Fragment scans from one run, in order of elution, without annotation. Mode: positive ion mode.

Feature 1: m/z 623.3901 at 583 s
ions = [(215.022,84),(299.147,58),(333.085,49),(335.270,45),(345.240,30),(361.178,36),(365.955,147),(367.117,43),(369.141,468),(370.206,92),(406.116,38),(423.160,999),(424.168,229),(438.022,31),(441.169,319),(452.181,113),(460.272,32),(475.303,54),(477.230,578),(478.189,49),(495.212,454),(496.198,59),(497.584,30),(505.147,39),(530.210,35),(551.191,694),(551.804,54),(552.090,140),(552.368,43),(569.171,759),(570.241,71),(571.214,67),(577.217,52),(577.367,36),(602.065,87),(605.178,169)]

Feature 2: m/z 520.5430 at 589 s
ions = [(184.052,421),(185.056,17),(443.152,12),(500.263,13),(502.325,999),(503.285,320),(504.243,30)]

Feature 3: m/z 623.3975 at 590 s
ions = [(203.173,20),(216.132,26),(328.131,22),(349.112,50),(369.133,70),(370.066,26),(419.228,27),(423.174,193),(424.191,46),(441.114,20),(476.491,22),(477.181,107),(479.116,23),(488.660,33),(495.085,42),(495.276,41),(496.287,20),(501.165,21),(507.169,22),(512.284,25),(534.091,31),(550.154,21),(551.162,178),(569.205,164),(571.130,30),(576.026,22),(577.112,37),(577.947,28),(578.233,25),(592.410,37),(604.134,30),(604.336,24),(605.167,46),(605.423,23),(606.343,33),(621.360,999)]

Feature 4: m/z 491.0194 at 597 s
ions = [(185.037,89),(195.142,88),(201.124,102),(257.079,590),(258.103,187),(271.084,129),(285.135,123),(313.051,111),(335.186,98),(337.164,157),(343.191,94),(346.266,213),(357.159,145),(360.961,85),(367.195,221),(384.207,87),(401.211,225),(403.150,210),(421.160,87),(427.299,91),(431.224,125),(432.866,93),(437.077,203),(437.276,88),(438.054,99),(445.187,735),(446.187,192),(453.180,204),(455.204,403),(471.150,855),(471.409,109),(471.916,86),(472.238,234),(473.245,999),(474.232,285),(489.281,563)]

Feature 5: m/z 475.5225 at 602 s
ions = [(145.083,49),(159.149,59),(161.085,49),(203.088,46),(217.000,55),(227.151,70),(229.161,136),(251.091,56),(255.073,55),(285.091,49),(287.222,58),(297.072,90),(305.133,73),(315.096,75),(333.081,111),(333.245,54),(335.118,65),(341.192,46),(351.207,73),(355.195,51),(365.235,55),(381.132,95),(387.177,72),(393.241,68),(403.232,152),(405.159,66),(415.260,659),(416.302,120),(417.305,68),(421.211,232),(422.244,69),(429.229,85),(439.212,302),(440.248,153),(457.235,999),(458.222,245)]

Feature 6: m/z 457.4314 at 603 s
ions = [(147.130,83),(161.122,82),(183.065,82),(203.132,442),(217.144,100),(229.142,114),(235.022,80),(241.146,118),(247.178,117),(255.104,110),(259.159,90),(261.089,86),(265.118,95),(279.068,85),(287.111,102),(291.078,121),(305.100,102),(307.190,82),(315.170,252),(331.123,121),(333.149,315),(335.139,139),(337.158,107),(351.162,129),(357.217,95),(369.045,86),(375.237,148),(387.140,113),(403.164,305),(404.315,174),(411.265,109),(421.225,532),(422.218,163),(439.208,999),(440.239,151),(441.320,120)]

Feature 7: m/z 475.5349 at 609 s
ions = [(159.153,44),(215.165,77),(217.167,97),(229.143,117),(230.147,74),(253.125,50),(265.153,72),(281.199,45),(297.103,47),(305.144,50),(307.138,89),(311.134,45),(315.119,118),(323.136,47),(331.192,52),(333.161,102),(337.126,62),(341.192,44),(351.164,126),(359.229,45),(363.210,66),(369.163,65),(379.262,49),(381.170,92),(403.264,79),(411.212,68),(415.266,391),(416.240,100),(421.270,277),(422.222,68),(439.246,430),(440.188,97),(456.273,139),(457.226,999),(458.233,240),(459.230,75)]

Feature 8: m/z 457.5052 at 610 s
ions = [(159.128,96),(203.189,319),(223.112,66),(229.148,74),(231.143,64),(235.117,109),(245.074,100),(247.074,109),(261.157,72),(279.106,177),(287.089,75),(294.004,79),(295.103,104),(297.068,88),(313.161,98),(315.145,173),(331.120,118),(333.148,67),(357.168,111),(369.168,190),(369.897,78),(375.239,97),(385.261,73),(387.113,73),(398.281,114),(399.291,77),(403.231,217),(411.231,158),(412.205,92),(421.223,503),(422.281,224),(438.302,123),(439.275,999),(440.022,118),(440.272,315),(441.234,66)]

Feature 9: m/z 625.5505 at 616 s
ions = [(199.080,306),(200.025,120),(215.971,111),(243.086,189),(257.155,147),(271.102,537),(287.111,447),(303.161,205),(315.192,172),(331.130,146),(360.285,145),(375.144,762),(375.319,121),(391.148,661),(392.212,160),(393.113,158),(419.177,636),(431.116,118),(469.139,135),(491.977,197),(493.123,113),(505.553,129),(513.220,999),(514.197,318),(515.267,130),(546.867,163),(553.198,463),(553.363,140),(554.209,313),(558.897,201),(562.065,138),(567.135,140),(580.331,137),(606.293,128),(607.224,356),(608.478,168)]

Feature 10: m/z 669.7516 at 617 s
ions = [(215.097,122),(243.053,268),(271.109,176),(287.109,304),(315.026,127),(331.159,338),(347.153,201),(357.075,164),(375.176,151),(391.196,142),(419.151,476),(420.218,228),(435.228,311),(463.179,232),(481.280,161),(482.233,205),(482.475,129),(483.233,159),(483.460,158),(500.351,999),(501.342,820),(554.327,122),(557.210,600),(597.244,564),(598.193,214),(599.189,123),(609.167,167),(633.136,131),(633.959,133),(634.358,129),(649.272,148),(650.264,440),(651.253,245),(652.521,217),(653.504,413),(654.504,212)]

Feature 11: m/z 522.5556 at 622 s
ions = [(184.020,999),(185.105,49),(356.382,17),(425.272,12),(447.365,12),(498.024,15),(504.302,971),(505.270,172),(506.251,14)]

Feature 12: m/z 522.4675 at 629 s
ions = [(184.031,329),(185.011,25),(356.229,12),(445.209,11),(450.179,15),(484.213,12),(502.302,57),(503.194,19),(504.324,999),(505.349,240),(506.321,32),(508.211,11)]

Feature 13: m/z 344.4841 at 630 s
ions = [(102.082,682),(120.080,962),(121.022,34),(130.959,14),(147.147,26),(187.053,47),(195.241,24),(215.147,12),(229.147,27),(237.084,36),(268.274,24),(270.958,18),(282.287,38),(297.158,39),(297.321,34),(298.274,44),(300.302,999),(301.093,65),(301.331,209),(302.270,11),(307.959,29),(308.341,13),(309.271,20),(325.173,34),(326.209,21),(327.120,158),(327.258,25)]

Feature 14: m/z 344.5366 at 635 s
ions = [(103.123,16),(120.093,999),(121.124,55),(189.177,14),(190.991,22),(200.147,11),(200.866,20),(217.147,17),(223.178,23),(240.205,71),(241.135,31),(245.053,21),(255.272,12),(266.022,25),(266.266,62),(267.303,20),(268.329,33),(270.147,30),(282.353,44),(295.131,66),(298.295,31),(300.347,834),(301.313,108),(307.178,22),(308.285,37),(325.178,21),(326.187,44),(327.108,44),(342.712,14)]

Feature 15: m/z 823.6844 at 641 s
ions = [(369.106,154),(423.179,497),(424.123,77),(441.182,128),(442.111,62),(477.190,228),(478.256,42),(495.239,73),(551.095,99),(552.202,28),(561.233,41),(569.206,536),(570.184,111),(605.349,36),(623.236,999),(624.208,338),(625.187,38),(641.178,87),(643.245,32),(677.277,452),(678.359,77),(679.315,37),(695.284,231),(696.193,99),(697.440,44),(707.179,28),(751.302,789),(752.245,141),(752.589,27),(753.299,72),(769.288,734),(770.247,221),(771.269,72),(805.428,46),(813.874,74),(821.493,81)]

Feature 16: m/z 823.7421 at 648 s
ions = [(271.011,69),(289.028,92),(369.181,86),(423.203,603),(424.149,113),(441.260,104),(451.155,185),(477.307,181),(495.294,95),(497.101,70),(551.209,173),(569.177,520),(570.229,188),(595.313,88),(623.229,999),(624.228,263),(641.221,97),(677.312,339),(695.281,267),(696.251,76),(733.555,80),(751.238,364),(752.231,221),(760.307,66),(769.296,676),(770.277,145),(803.384,231),(803.949,101),(804.527,102),(805.260,94),(805.552,81),(806.485,69),(817.544,71),(819.404,265),(820.342,127),(821.414,547)]

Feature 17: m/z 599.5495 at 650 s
ions = [(222.990,122),(305.178,128),(307.002,178),(365.290,218),(391.183,207),(400.355,126),(407.192,166),(436.348,191),(452.053,120),(467.195,239),(471.205,124),(474.303,128),(493.183,132),(506.686,126),(510.298,133),(511.226,337),(512.243,329),(536.116,120),(537.202,185),(540.741,156),(551.999,157),(553.483,180),(554.384,314),(555.252,845),(556.282,247),(558.787,194),(580.196,405),(580.533,140),(581.005,374),(581.280,999),(582.344,780),(583.251,280),(583.508,602),(584.466,131),(589.992,124),(597.422,165)]

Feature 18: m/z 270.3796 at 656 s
ions = [(102.115,308),(111.116,11),(124.056,16),(125.083,20),(130.143,10),(142.086,43),(158.113,999),(159.147,57),(200.180,22),(214.190,130),(215.160,20),(247.242,12),(251.042,11),(253.209,12)]

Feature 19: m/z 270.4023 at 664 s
ions = [(102.109,395),(116.022,30),(119.084,28),(124.116,29),(158.146,999),(159.063,55),(172.983,46),(178.084,23),(193.990,32),(199.013,30),(200.231,26),(206.116,28),(211.122,29),(214.261,171),(219.209,35),(225.095,22),(233.218,36),(250.935,37),(251.163,119),(252.109,42),(259.924,38)]

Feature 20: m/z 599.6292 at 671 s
ions = [(221.042,105),(242.118,81),(256.929,73),(257.165,162),(267.151,72),(283.038,44),(300.801,51),(301.009,56),(301.286,56),(308.694,49),(345.089,45),(412.116,45),(415.208,211),(416.213,117),(451.393,49),(495.207,112),(511.258,74),(527.211,46),(538.136,50),(539.332,79),(554.299,69),(555.272,224),(557.243,98),(565.239,60),(571.709,42),(580.335,143),(581.142,111),(581.406,168),(582.164,126),(582.411,101),(582.900,61),(583.354,999),(584.395,278),(589.688,43),(590.175,60),(590.653,51)]

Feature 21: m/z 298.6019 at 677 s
ions = [(137.081,25),(165.991,322),(173.084,186),(179.969,739),(185.176,69),(199.997,166),(201.147,226),(233.052,58),(234.177,142),(241.022,482),(243.209,276),(245.242,213),(251.959,291),(253.147,253),(261.130,916),(263.116,498),(269.053,150),(278.803,260),(279.042,123),(279.345,999),(279.898,293),(280.248,141),(282.117,466),(282.301,129)]

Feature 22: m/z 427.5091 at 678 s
ions = [(149.074,120),(159.038,84),(161.069,86),(163.105,81),(173.100,74),(175.086,117),(183.078,110),(185.140,82),(201.064,77),(211.096,76),(239.169,87),(243.155,119),(247.118,87),(259.137,81),(267.177,150),(279.197,96),(283.168,93),(285.162,377),(297.200,132),(301.112,93),(303.133,198),(304.161,70),(307.198,130),(309.225,115),(321.279,76),(324.236,152),(325.232,92),(339.172,109),(363.242,79),(365.114,91),(381.300,109),(391.266,263),(407.255,91),(408.230,86),(409.258,999),(410.296,257)]

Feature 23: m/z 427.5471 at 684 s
ions = [(147.089,57),(161.043,58),(175.103,72),(185.167,79),(189.139,61),(209.111,59),(215.144,83),(227.037,96),(231.141,59),(239.088,70),(249.058,75),(266.139,64),(267.121,91),(283.128,99),(285.137,250),(286.133,58),(297.184,107),(299.159,58),(301.234,99),(303.177,308),(308.299,78),(309.276,354),(310.286,59),(315.173,59),(321.174,68),(324.325,134),(325.236,61),(327.208,62),(339.175,93),(381.244,130),(391.240,279),(392.225,157),(408.268,457),(409.259,999),(410.272,354),(411.291,57)]

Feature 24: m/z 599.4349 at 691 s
ions = [(221.115,191),(317.173,193),(397.178,283),(415.216,793),(416.167,355),(449.106,341),(449.261,196),(454.284,232),(459.713,179),(493.217,221),(499.181,212),(501.161,184),(504.678,235),(511.233,278),(512.171,217),(519.271,184),(537.287,293),(538.132,234),(550.284,208),(551.619,223),(553.277,203),(555.267,999),(556.235,341),(557.053,180),(564.000,224),(564.378,210),(579.330,231),(580.140,406),(580.432,323),(580.760,192),(581.261,541),(582.338,375),(583.050,177),(583.446,204),(588.829,189),(597.308,384)]

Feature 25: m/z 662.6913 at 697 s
ions = [(191.991,19),(218.085,116),(236.160,31),(295.897,16),(310.054,21),(322.061,31),(336.108,936),(337.128,235),(338.117,25),(354.142,87),(355.091,29),(368.235,17),(405.280,13),(409.366,13),(449.238,358),(450.135,51),(450.322,38),(451.233,24),(467.209,19),(481.128,13),(493.279,13),(496.578,29),(505.255,20),(545.272,21),(548.209,10),(549.241,999),(550.264,264),(551.179,61),(557.403,11),(561.116,10),(562.333,18),(581.960,18),(618.328,18),(628.179,11),(652.340,19)]

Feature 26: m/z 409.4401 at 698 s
ions = [(163.072,82),(173.009,75),(195.036,74),(209.175,77),(211.121,178),(213.072,158),(215.178,79),(225.066,80),(227.094,76),(235.080,73),(242.974,87),(249.158,89),(251.121,75),(265.135,101),(266.039,86),(267.139,965),(268.161,999),(269.131,354),(283.174,137),(285.065,81),(295.098,83),(307.177,87),(309.153,100),(313.247,101),(321.155,121),(333.235,134),(334.107,718),(335.131,762),(336.113,169),(351.199,267),(363.288,88),(373.420,90),(378.142,498),(381.280,96),(391.267,873),(392.305,283)]

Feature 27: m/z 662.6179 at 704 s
ions = [(218.031,87),(218.188,50),(309.170,29),(336.127,999),(337.142,217),(338.105,38),(354.093,104),(411.129,28),(436.895,34),(449.200,256),(467.284,36),(481.312,43),(496.134,27),(535.168,45),(543.445,79),(549.215,997),(550.271,316),(551.263,195),(552.311,28),(563.132,31),(563.489,37),(575.270,27),(577.254,29),(583.329,32),(586.741,27),(601.412,34),(607.298,65),(616.076,33),(617.148,28),(625.226,31),(627.312,30),(634.322,31),(643.219,35),(644.304,69),(646.294,37),(653.222,29)]

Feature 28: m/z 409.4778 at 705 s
ions = [(155.039,66),(163.187,62),(183.036,49),(193.085,53),(197.140,56),(199.112,69),(211.066,145),(225.081,116),(229.167,56),(249.119,125),(251.090,62),(255.079,53),(265.053,100),(267.119,489),(268.150,204),(269.188,195),(279.198,55),(283.124,92),(285.128,110),(293.193,52),(309.262,87),(321.280,85),(333.179,51),(334.083,265),(335.135,198),(336.137,85),(349.244,63),(351.311,70),(363.223,120),(364.311,51),(373.192,111),(378.134,86),(381.312,133),(391.255,999),(392.254,215),(393.234,55)]

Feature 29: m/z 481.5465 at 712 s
ions = [(165.210,19),(217.078,21),(224.986,42),(251.079,25),(257.001,18),(263.303,19),(283.155,210),(316.898,20),(343.117,26),(355.203,999),(356.159,218),(366.255,30),(367.066,25),(381.110,18),(382.278,37),(395.234,23),(401.257,24),(403.187,38),(411.226,23),(419.301,36),(420.116,25),(421.276,41),(422.151,30),(423.238,52),(435.183,37),(437.302,85),(441.071,19),(445.282,30),(446.319,25),(452.165,20),(462.181,156),(462.495,39),(463.289,197),(464.309,84),(465.271,486),(466.260,71)]

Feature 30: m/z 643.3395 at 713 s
ions = [(255.192,314),(446.087,169),(459.276,209),(465.397,162),(467.173,191),(481.349,281),(485.042,167),(493.154,193),(494.236,194),(497.093,173),(512.170,204),(515.238,307),(555.351,264),(556.200,448),(557.274,323),(565.267,215),(572.359,276),(581.228,366),(583.196,255),(588.465,211),(597.001,249),(597.693,317),(599.249,999),(600.268,465),(601.140,188),(608.228,176),(610.431,226),(619.698,302),(623.614,326),(624.396,403),(624.583,286),(625.299,746),(625.611,160),(626.517,161),(632.334,212),(641.174,234)]

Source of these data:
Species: Fungi
Instrument: amaZon X
Preparation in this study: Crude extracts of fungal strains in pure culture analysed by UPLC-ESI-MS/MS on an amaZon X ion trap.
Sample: setting: root endosphere isolate; material: crude extract of pure fungal culture; method: UPLC-ESI-MS/MS, amaZon X
Data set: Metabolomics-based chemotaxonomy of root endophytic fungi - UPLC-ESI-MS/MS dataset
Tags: Endophytes, Fungi
